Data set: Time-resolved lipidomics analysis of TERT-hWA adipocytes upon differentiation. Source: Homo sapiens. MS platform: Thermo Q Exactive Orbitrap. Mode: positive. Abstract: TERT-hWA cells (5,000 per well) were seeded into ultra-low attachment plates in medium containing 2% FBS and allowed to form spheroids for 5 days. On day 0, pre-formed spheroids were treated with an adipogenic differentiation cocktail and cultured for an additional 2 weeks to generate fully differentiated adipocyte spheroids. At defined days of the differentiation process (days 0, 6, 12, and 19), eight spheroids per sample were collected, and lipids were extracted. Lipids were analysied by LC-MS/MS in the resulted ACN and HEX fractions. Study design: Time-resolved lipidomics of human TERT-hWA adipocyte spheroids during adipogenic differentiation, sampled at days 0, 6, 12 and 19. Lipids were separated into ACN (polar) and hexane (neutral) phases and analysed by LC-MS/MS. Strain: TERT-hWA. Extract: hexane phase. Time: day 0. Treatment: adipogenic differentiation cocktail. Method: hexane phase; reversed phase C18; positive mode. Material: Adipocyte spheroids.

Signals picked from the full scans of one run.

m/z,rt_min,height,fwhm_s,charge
367.2513,4.21,6.8e4,13,-
422.3477,4.21,5.1e4,19,-
371.2193,4.21,4.2e4,22,-
498.8283,4.21,3.9e4,75,-
380.1996,4.21,3.3e4,14,-
309.2039,4.21,3.2e4,38,-
404.8206,4.21,3.1e4,59,-
260.1496,4.21,2.2e4,22,-
582.2081,4.25,2.2e5,22,1
468.3482,4.25,1.6e5,19,-
398.2697,4.25,1.5e5,14,-
371.1016,4.25,5.8e4,43,-
354.3366,4.25,4.8e4,24,-
340.7938,4.25,3.5e4,72,-
378.3346,4.25,3.3e4,27,-
295.1523,4.25,2.6e4,22,-
313.2741,4.30,1.2e5,35,-
325.3105,4.30,9.1e4,48,-
623.4536,4.30,7.7e4,16,-
557.4457,4.30,2.8e4,24,-
376.2335,4.30,2.8e4,35,-
285.2215,4.30,2.7e4,24,-
601.4406,4.35,1.2e5,16,2
385.3787,4.35,8.3e4,22,-
457.3299,4.35,5.1e4,11,-
330.3007,4.39,1.7e5,19,-
579.4274,4.39,1.4e5,14,2
335.2559,4.39,9.3e4,19,-
295.2633,4.39,6.3e4,16,-
386.3637,4.39,3.6e4,51,-
347.2925,4.39,2.7e4,19,-
427.8473,4.39,2.7e4,13,-
557.4146,4.43,1.9e5,13,2
446.3636,4.43,1.5e5,8,-
269.0747,4.43,5.0e4,96,-
294.2643,4.43,2.7e4,14,-
268.1547,4.43,2.5e4,24,-
288.2326,4.53,2.1e5,11,-
535.4014,4.53,2.1e5,16,2
486.3590,4.53,8.0e4,13,-
282.2796,4.53,8.0e4,19,-
391.3421,4.53,7.5e4,16,-
267.1208,4.53,3.8e4,27,-
513.3883,4.57,1.9e5,13,2
400.2852,4.57,1.4e5,11,-
406.7847,4.57,2.9e4,32,-
283.2262,4.57,2.4e4,19,-
256.2639,4.61,1.9e5,32,1
356.3167,4.61,2.7e4,19,-
491.3748,4.66,1.9e5,13,2
317.0426,4.66,1.6e5,11,-
347.3161,4.66,1.5e5,16,-
385.2356,4.66,1.3e5,51,-
393.3775,4.66,5.6e4,16,-
258.1704,4.66,3.4e4,29,-
566.8155,4.66,2.8e4,56,-
251.1276,4.66,2.8e4,21,-
302.2330,4.66,2.7e4,24,-
469.3620,4.70,1.8e5,13,2
375.0667,4.70,4.3e4,88,-
272.2588,4.70,3.8e4,75,-
299.2585,4.70,3.0e4,40,-
494.1737,4.75,7.2e4,11,-
480.3895,4.75,3.8e4,16,-
300.1810,4.75,3.6e4,59,-
325.2717,4.79,1.3e5,27,-
447.3488,4.79,1.0e5,16,-
338.3422,4.79,7.3e4,110,-
876.6627,4.79,7.1e4,19,-
407.2836,4.79,5.8e4,407,-
251.2007,4.79,3.0e4,34,-
659.9843,4.79,2.9e4,13,-
766.7793,4.79,2.8e4,37,-
558.4167,4.83,1.8e5,11,-
384.3840,4.83,9.6e4,48,-
832.6367,4.83,9.5e4,13,-
428.8391,4.83,4.1e4,88,-
308.2073,4.83,3.6e4,37,-
316.2487,4.83,3.3e4,51,-
306.1917,4.83,3.2e4,21,-
420.2600,4.83,2.9e4,27,-
415.2495,4.88,1.1e5,16,-
764.4995,4.88,5.3e4,11,-
271.0330,4.88,5.3e4,86,-
364.2339,4.88,4.2e4,61,-
350.2176,4.88,4.1e4,86,-
371.2584,4.92,1.6e5,11,-
788.6105,4.92,1.2e5,13,-
450.3799,4.92,5.0e4,80,-
378.9008,4.92,3.5e4,91,-
576.8452,4.92,3.5e4,158,-
300.2782,4.92,3.2e4,32,-
339.3261,4.97,7.6e4,69,-
361.3315,4.97,6.8e4,11,-
730.5111,4.97,4.5e4,27,-
744.5843,5.01,1.2e5,11,-
386.3271,5.01,8.3e4,37,-
488.3954,5.01,6.4e4,29,-
493.3508,5.06,9.1e4,24,-
424.2829,5.10,2.3e5,11,-
